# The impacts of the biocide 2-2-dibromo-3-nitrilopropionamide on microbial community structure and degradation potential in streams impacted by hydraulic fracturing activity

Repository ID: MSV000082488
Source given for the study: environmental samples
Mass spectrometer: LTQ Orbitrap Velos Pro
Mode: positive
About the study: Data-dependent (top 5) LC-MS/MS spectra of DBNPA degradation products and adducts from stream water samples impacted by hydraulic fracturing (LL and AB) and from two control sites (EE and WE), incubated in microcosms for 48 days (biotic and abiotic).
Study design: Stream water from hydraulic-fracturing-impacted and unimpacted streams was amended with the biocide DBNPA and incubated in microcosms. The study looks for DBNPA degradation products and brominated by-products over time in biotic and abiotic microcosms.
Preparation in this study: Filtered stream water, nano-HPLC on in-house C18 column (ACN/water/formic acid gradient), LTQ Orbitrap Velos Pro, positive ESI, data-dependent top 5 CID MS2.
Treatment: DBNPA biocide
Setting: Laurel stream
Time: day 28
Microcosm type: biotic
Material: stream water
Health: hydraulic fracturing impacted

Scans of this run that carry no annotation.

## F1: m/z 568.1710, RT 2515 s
m/z	201.102	202.106	324.022	343.307	350.066	351.070	368.077	369.080	476.117	505.103	506.107	523.113	524.117	533.155	551.164
Abundance	246	153	21	23	415	575	691	1000	42	31	377	30	273	25	455

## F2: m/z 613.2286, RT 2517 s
m/z	181.970	201.100	230.903	251.741	324.848	353.155	368.076	373.989	505.102	506.107	541.125	569.175	574.559	577.980	596.143
Abundance	42	41	41	43	46	42	64	42	62	257	1000	596	44	49	87

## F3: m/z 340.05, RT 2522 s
m/z	120.024	209.165	210.149	227.176	228.160	267.723	276.728	322.035	322.249	330.246	330.750	331.254
Abundance	31	40	230	144	50	24	1000	238	20	105	46	643

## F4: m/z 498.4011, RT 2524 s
m/z	168.189	228.784	274.872	329.915	391.745	394.919	453.167	453.345	470.042	480.075	480.130	480.723	480.987	481.104	489.782	490.511
Abundance	56	47	63	59	252	57	654	1000	102	74	106	62	132	511	50	52

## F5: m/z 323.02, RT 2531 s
m/z	251.034	295.024	304.024	305.028	323.019
Abundance	117	142	1000	204	182

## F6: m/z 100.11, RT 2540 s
m/z	64.946	71.888	72.068	91.959
Abundance	43	52	1000	46

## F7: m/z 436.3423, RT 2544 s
m/z	120.024	166.159	182.154	209.165	210.149	210.168	211.152	226.192	227.195	228.159	309.253	325.296	326.281	335.245	336.228	337.232	417.323	418.325
Abundance	20	21	23	245	170	61	48	502	122	46	22	21	37	64	1000	473	345	204

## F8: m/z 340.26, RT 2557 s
m/z	209.165	210.149	227.176	228.159	267.723	276.728	277.230	322.035	322.249	330.246	331.254	331.756
Abundance	40	232	162	55	27	1000	90	156	21	41	610	51

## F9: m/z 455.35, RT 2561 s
m/z	209.165	210.149	210.168	211.152	226.191	227.195	327.284	336.228	337.232	338.234	418.326	436.336	437.339
Abundance	197	45	190	41	69	60	21	64	175	32	64	1000	274

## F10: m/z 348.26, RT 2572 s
m/z	226.144	267.867	276.212	282.194	284.725	290.707	303.040	320.019	321.051	330.738	331.071	339.252	339.744
Abundance	37	31	112	59	38	150	39	23	135	85	24	305	1000

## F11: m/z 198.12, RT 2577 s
m/z	111.092	120.024	149.876	153.911	154.134	161.953	169.930	170.154	170.914	177.936	180.150	180.935	181.917	187.941	188.095	193.930	195.930	195.946
Abundance	183	174	34	34	213	28	1000	42	175	49	472	63	38	46	28	186	36	188

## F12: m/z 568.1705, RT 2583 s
m/z	201.102	202.106	343.307	350.066	351.069	368.077	369.080	435.333	453.343	476.118	505.103	506.106	523.114	524.117	533.153	550.433	551.164	551.436
Abundance	283	170	56	382	541	677	1000	24	96	33	47	713	54	719	31	211	742	61

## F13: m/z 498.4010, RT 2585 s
m/z	216.125	221.176	238.196	323.017	391.745	402.344	409.026	435.204	446.678	453.169	453.345	468.029	470.043	480.074	480.129	480.350	480.991	481.104
Abundance	53	49	51	71	403	56	61	55	59	61	1000	55	108	101	160	72	110	538

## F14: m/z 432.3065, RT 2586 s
m/z	120.024	208.953	210.950	318.922	319.926	320.919	321.923	322.916	386.088	387.091	387.136	414.080	414.146	415.065	423.352
Abundance	141	140	204	105	73	799	158	487	70	519	25	1000	53	41	20

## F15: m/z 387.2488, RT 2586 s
m/z	227.176	228.160	242.175	337.212	338.216	355.223	356.226	369.238	370.242
Abundance	34	29	25	338	82	319	46	1000	171

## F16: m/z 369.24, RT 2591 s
m/z	210.149	227.176	228.159	242.175	337.212	350.066	351.069
Abundance	251	59	73	96	1000	27	275

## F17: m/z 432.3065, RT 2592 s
m/z	120.024	208.953	210.950	212.948	310.758	313.089	318.922	320.919	321.922	322.916	323.919	336.218	343.323	354.895	387.242	388.092	415.082	423.353
Abundance	137	172	220	24	26	25	109	1000	32	798	42	23	24	81	30	135	407	36

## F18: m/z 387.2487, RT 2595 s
m/z	210.149	227.175	228.159	242.175	259.202	337.212	355.223	369.238
Abundance	46	49	47	42	21	519	322	1000

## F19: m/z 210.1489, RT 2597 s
m/z	100.076	100.112	111.044	112.076	126.091	128.071	140.071	142.086	147.117	149.133	164.143	166.159	175.112	182.154	192.138	193.122	210.149
Abundance	75	95	277	84	86	631	283	25	82	27	93	53	51	1000	373	30	44

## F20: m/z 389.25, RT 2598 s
m/z	120.024	337.212	338.215	339.218	356.226	357.229	369.238	370.242	371.245
Abundance	35	27	24	177	36	252	70	75	1000

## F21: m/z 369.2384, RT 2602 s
m/z	120.024	210.149	211.152	228.159	229.163	242.175	243.179	337.212	338.216	352.072
Abundance	42	53	59	27	39	29	39	305	1000	269

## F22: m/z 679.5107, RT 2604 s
m/z	209.166	210.150	226.193	326.282	336.230	337.214	417.325	435.336	436.320	452.363	453.346	552.452	562.400	569.479	643.495	661.506	662.509	679.516
Abundance	59	30	29	72	122	32	23	219	71	143	50	40	85	38	89	1000	331	217

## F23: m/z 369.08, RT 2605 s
m/z	210.149	227.176	228.159	242.175	337.212	350.066	351.069
Abundance	186	48	68	84	1000	107	125

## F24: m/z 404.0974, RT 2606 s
m/z	104.063	120.024	251.290	269.314	287.945	320.022	333.694	354.212	359.060	369.071	372.220	385.083	385.234	386.084	386.112	386.237	387.245	387.705
Abundance	29	220	26	27	30	38	29	39	132	29	48	103	225	329	54	1000	33	29

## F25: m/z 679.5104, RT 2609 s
m/z	209.166	210.150	326.283	336.231	337.215	435.336	436.321	436.339	452.363	453.346	562.400	569.479	643.496	644.499	661.506	662.509	663.513	679.516
Abundance	95	46	105	180	47	354	101	83	205	70	127	55	119	52	1000	508	75	808

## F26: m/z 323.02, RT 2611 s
m/z	251.034	295.024	304.024	305.028	323.019
Abundance	98	141	1000	213	145

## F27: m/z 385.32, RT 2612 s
m/z	120.024	175.003	226.144	234.178	240.159	277.003	313.096	317.881	334.728	335.196	335.229	350.067	353.207	357.059	367.063	367.093	367.223	368.077
Abundance	41	66	81	57	93	32	33	36	173	67	67	55	297	128	51	138	263	1000

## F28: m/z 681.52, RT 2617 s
m/z	209.165	226.192	326.281	327.284	336.229	337.232	435.334	436.337	437.340	452.360	453.364	454.347	553.452	563.400	644.495	662.505	663.509	681.519
Abundance	73	42	61	52	96	84	178	309	52	45	75	55	52	41	46	318	140	1000

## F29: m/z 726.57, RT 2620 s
m/z	240.789	255.849	300.350	311.032	338.216	358.932	373.083	383.239	609.406	612.489	613.402	636.456	664.487	682.494	690.462	708.136	708.474	715.385
Abundance	34	33	39	39	79	51	36	38	94	89	44	33	44	246	197	51	1000	40

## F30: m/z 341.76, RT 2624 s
m/z	209.165	210.149	210.168	211.152	212.155	227.176	228.159	228.179	229.163	268.224	268.726	276.728	277.230	277.731	278.232	331.756	332.257	332.758
Abundance	92	362	46	216	25	177	57	133	35	29	30	221	1000	731	56	407	506	33

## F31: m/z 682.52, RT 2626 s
m/z	209.166	210.170	326.282	327.286	336.230	337.234	338.236	435.336	436.339	437.342	453.366	454.370	455.352	554.457	645.501	663.512	664.514	682.524
Abundance	55	44	38	54	55	95	55	73	192	211	48	54	41	51	43	311	115	1000

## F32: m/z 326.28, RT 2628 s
m/z	100.112	111.044	117.139	128.071	147.117	182.154	192.138	199.181	199.217	209.165	210.149	227.175	308.233	308.270	309.254	317.257
Abundance	76	22	22	27	25	128	37	25	27	975	1000	505	22	626	39	34

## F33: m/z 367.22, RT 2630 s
m/z	209.165	236.125	245.130	254.135	349.209	349.710	357.217	357.709	358.214	358.715
Abundance	81	37	99	23	128	51	50	79	1000	354

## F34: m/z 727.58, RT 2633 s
m/z	337.213	346.271	386.130	498.365	502.260	563.380	580.406	594.457	608.403	612.298	638.482	673.463	682.475	683.505	691.474	709.395	709.485	710.419
Abundance	56	43	54	128	110	50	76	37	161	58	41	81	53	198	181	39	1000	70

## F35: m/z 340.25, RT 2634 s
m/z	209.165	210.149	227.175	228.159	267.723	276.728	277.229	331.254	331.756
Abundance	53	276	178	45	23	1000	183	638	115

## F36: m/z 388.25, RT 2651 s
m/z	120.024	202.050	227.175	279.029	337.212	338.216	355.223	356.226	364.718	369.089	369.238	370.070	370.095	370.242
Abundance	91	67	27	141	174	180	284	254	152	24	971	24	21	1000

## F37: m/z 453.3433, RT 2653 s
m/z	209.166	210.150	226.193	228.161	326.283	335.247	336.230	337.234	343.309	417.326	435.336	436.339	453.347
Abundance	238	81	129	21	28	22	242	28	30	58	1000	302	365

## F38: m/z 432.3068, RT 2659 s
m/z	120.024	208.953	210.950	318.921	320.919	321.923	322.916	386.086	387.091	387.138	414.080	415.083
Abundance	63	28	40	27	160	27	111	72	579	30	1000	21

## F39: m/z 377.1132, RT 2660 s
m/z	303.040	321.051	331.071	349.082
Abundance	23	133	185	1000

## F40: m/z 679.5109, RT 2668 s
m/z	209.167	210.151	326.283	336.231	337.215	435.337	436.321	436.339	452.363	453.346	453.367	562.400	569.479	643.496	661.507	662.510	663.514	679.516
Abundance	101	52	111	190	54	362	105	84	228	72	51	126	55	120	884	457	82	1000

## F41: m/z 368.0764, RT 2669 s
m/z	120.024	322.034	350.066	351.069	359.215	359.716	360.212
Abundance	27	20	758	1000	160	57	42

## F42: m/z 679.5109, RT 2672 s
m/z	209.167	210.151	226.193	326.283	336.231	337.215	435.337	436.340	452.363	453.346	453.367	552.452	562.400	643.496	644.500	661.507	662.510	679.516
Abundance	188	82	85	146	292	65	595	189	250	93	71	78	115	107	62	515	321	1000

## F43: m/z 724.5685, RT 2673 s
m/z	337.215	354.242	371.300	471.355	481.341	541.477	563.384	580.410	581.395	594.391	608.405	663.481	671.452	681.492	689.463	697.526	706.932	707.471
Abundance	70	45	42	65	55	34	41	42	35	51	59	51	71	124	241	38	44	1000

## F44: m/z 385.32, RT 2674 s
m/z	175.003	202.050	234.178	277.003	284.185	313.097	334.728	335.229	350.066	353.208	357.059	367.092	367.224	368.077
Abundance	39	20	73	32	20	49	174	65	42	20	49	121	28	1000

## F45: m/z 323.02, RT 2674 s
m/z	251.034	295.024	304.024	305.028	323.019
Abundance	113	146	1000	235	136

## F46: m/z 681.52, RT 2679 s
m/z	209.165	226.192	326.281	327.284	336.229	337.232	435.334	436.337	437.320	452.360	453.364	454.347	553.452	563.400	644.495	662.505	663.508	681.518
Abundance	76	38	56	50	102	91	165	292	38	52	95	55	53	65	72	809	369	1000

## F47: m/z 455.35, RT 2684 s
m/z	209.165	210.149	210.168	211.152	211.172	226.191	227.195	327.284	336.228	337.232	338.234	418.326	436.337	437.339
Abundance	210	48	192	43	21	71	63	21	63	186	39	59	1000	349

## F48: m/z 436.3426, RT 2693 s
m/z	182.154	209.165	210.149	210.168	211.152	226.191	227.195	228.159	309.254	326.281	335.244	336.228	337.232	417.322	418.325
Abundance	33	236	231	59	38	491	111	46	37	30	57	1000	416	338	174

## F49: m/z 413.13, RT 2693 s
m/z	175.003	304.024	323.082	341.092	350.066	366.087	368.077	377.113	384.050	385.054	385.082	394.083	395.066	395.124	396.069
Abundance	36	26	73	56	28	22	884	131	74	38	28	34	890	1000	60

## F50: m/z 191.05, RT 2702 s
m/z	116.987	119.003	120.024	129.959	144.982	145.027	145.990	146.998	163.038	164.001	175.049	175.965
Abundance	102	52	128	159	179	29	1000	28	23	57	140	45

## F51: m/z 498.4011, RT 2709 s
m/z	159.092	216.123	240.100	337.213	339.677	391.744	392.246	408.302	409.972	426.459	454.348	455.029	480.987	481.103	481.339	482.060	482.109	482.787
Abundance	65	205	59	59	56	1000	403	65	101	54	129	86	176	302	153	94	88	74

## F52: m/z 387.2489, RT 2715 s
m/z	120.024	172.112	175.003	202.050	203.053	228.175	245.202	279.029	337.213	338.216	355.238	356.227	364.718	369.086	369.238	370.071	370.091	370.242
Abundance	108	25	39	164	81	105	48	312	58	201	208	270	191	21	311	71	39	1000

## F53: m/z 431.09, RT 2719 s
m/z	208.953	318.922	320.919	386.087	413.077
Abundance	27	75	155	187	1000

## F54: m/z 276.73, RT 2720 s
m/z	108.044	120.024	201.102	202.106	204.044	205.048	210.149	211.152	213.178	227.176	235.169	248.034	267.081	267.723
Abundance	23	40	126	89	125	25	520	30	68	1000	27	21	97	49

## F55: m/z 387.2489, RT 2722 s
m/z	227.176	337.212	355.223	369.080	369.238
Abundance	27	312	303	28	1000

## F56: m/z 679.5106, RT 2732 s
m/z	209.167	326.283	336.231	337.215	435.336	436.321	436.339	452.363	453.346	453.367	562.400	569.479	643.496	644.500	661.506	662.510	663.513	679.516
Abundance	98	100	185	49	353	94	96	213	64	55	108	50	107	56	684	406	70	1000

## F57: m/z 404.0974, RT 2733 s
m/z	109.072	120.024	166.105	190.819	210.861	216.006	231.240	241.856	251.212	257.277	258.961	265.840	359.059	385.082	386.085	386.113	387.119
Abundance	58	288	63	60	68	75	59	52	71	62	60	65	382	797	1000	345	150

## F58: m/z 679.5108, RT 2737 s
m/z	209.167	326.283	336.231	337.215	435.337	436.322	436.340	452.364	453.347	453.368	562.400	569.480	643.497	644.500	661.507	662.510	663.514	679.517
Abundance	100	102	194	51	359	97	98	221	65	61	114	54	106	56	655	362	62	1000

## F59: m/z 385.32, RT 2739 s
m/z	120.024	175.003	202.050	210.079	234.178	277.003	313.098	314.712	334.728	335.230	350.066	353.207	357.059	357.087	367.065	367.092	367.223	368.077
Abundance	41	57	26	29	54	60	29	25	181	50	46	30	38	43	26	106	23	1000

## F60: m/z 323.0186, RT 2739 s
m/z	251.034	295.024	304.024	305.028	323.019
Abundance	143	197	1000	224	175

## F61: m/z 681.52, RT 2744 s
m/z	209.165	326.280	327.284	336.228	337.231	435.333	436.336	437.320	452.359	453.363	454.346	553.451	563.399	570.478	644.494	662.504	663.507	681.517
Abundance	66	44	43	91	84	138	265	39	50	98	51	54	69	39	75	994	366	1000

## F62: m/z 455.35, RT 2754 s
m/z	209.165	210.149	210.168	211.152	226.191	227.195	327.284	336.228	337.232	338.235	418.326	419.329	436.337	437.339
Abundance	217	50	225	50	64	69	30	72	190	41	60	21	1000	333

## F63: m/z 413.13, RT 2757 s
m/z	175.003	304.024	323.082	341.092	368.077	377.113	384.050	385.082	394.083	395.066	395.124
Abundance	29	26	77	73	682	105	56	24	29	1000	703

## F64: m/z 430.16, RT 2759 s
m/z	120.024	216.123	318.923	320.919	322.036	336.965	342.018	356.226	368.076	384.050	385.103	402.061	411.305	412.013	412.045	412.129	413.053	413.076
Abundance	62	105	69	95	50	48	46	52	83	48	1000	208	204	106	333	633	63	108

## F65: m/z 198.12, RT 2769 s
m/z	111.092	118.137	120.024	136.006	144.974	152.144	154.134	156.989	169.930	170.154	170.914	177.935	180.138	180.150	180.934	187.941	193.930	195.946
Abundance	196	33	169	39	31	37	219	36	1000	190	190	74	68	398	41	78	219	133

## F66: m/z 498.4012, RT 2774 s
m/z	205.033	205.815	216.123	291.193	315.242	391.744	392.246	392.747	411.164	441.950	454.346	455.028	465.037	481.103	481.306	481.338	482.060	482.109
Abundance	36	35	186	142	34	1000	401	100	40	34	57	46	41	201	64	117	84	52

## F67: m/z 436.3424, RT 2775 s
m/z	182.154	209.165	210.149	210.168	211.152	226.192	227.195	228.159	309.254	326.281	335.244	336.228	337.232	417.323	418.326
Abundance	27	234	209	56	38	496	115	41	30	35	49	1000	401	319	188

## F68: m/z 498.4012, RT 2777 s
m/z	148.904	209.859	216.124	243.171	284.684	298.202	353.209	355.224	391.745	435.166	453.179	453.345	456.118	470.043	480.071	480.131	480.987	481.105
Abundance	36	34	114	33	63	47	64	35	1000	34	33	381	34	75	40	222	104	242

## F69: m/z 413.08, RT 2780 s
m/z	175.003	304.024	323.082	341.092	368.077	377.113	384.050	385.083	394.082	395.066	395.124	413.077
Abundance	29	25	78	73	563	92	54	24	25	1000	587	281

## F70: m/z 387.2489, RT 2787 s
m/z	227.176	228.160	242.175	337.212	355.223	369.080	369.238
Abundance	32	22	21	327	303	37	1000

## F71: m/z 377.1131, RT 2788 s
m/z	303.040	321.051	331.071	349.082
Abundance	24	137	186	1000

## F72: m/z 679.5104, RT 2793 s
m/z	209.166	210.150	326.282	336.230	337.214	435.335	436.322	436.338	452.362	453.345	453.366	562.398	643.494	644.497	661.504	662.508	663.511	679.514
Abundance	121	57	112	209	54	401	89	118	217	68	62	102	99	56	562	370	62	1000

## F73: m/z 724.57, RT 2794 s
m/z	215.839	245.311	319.856	399.801	423.323	430.949	480.170	505.105	506.107	523.115	524.118	543.992	573.500	631.154	679.410	706.200	706.453	706.543
Abundance	28	26	25	26	28	27	26	115	311	373	1000	29	30	53	68	50	47	26

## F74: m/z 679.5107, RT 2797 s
m/z	209.167	210.151	326.283	336.231	435.337	436.321	436.339	452.363	453.346	453.367	562.400	569.479	643.496	644.500	661.506	662.510	663.513	679.516
Abundance	106	56	119	206	390	114	90	234	79	55	137	58	129	60	907	469	76	1000
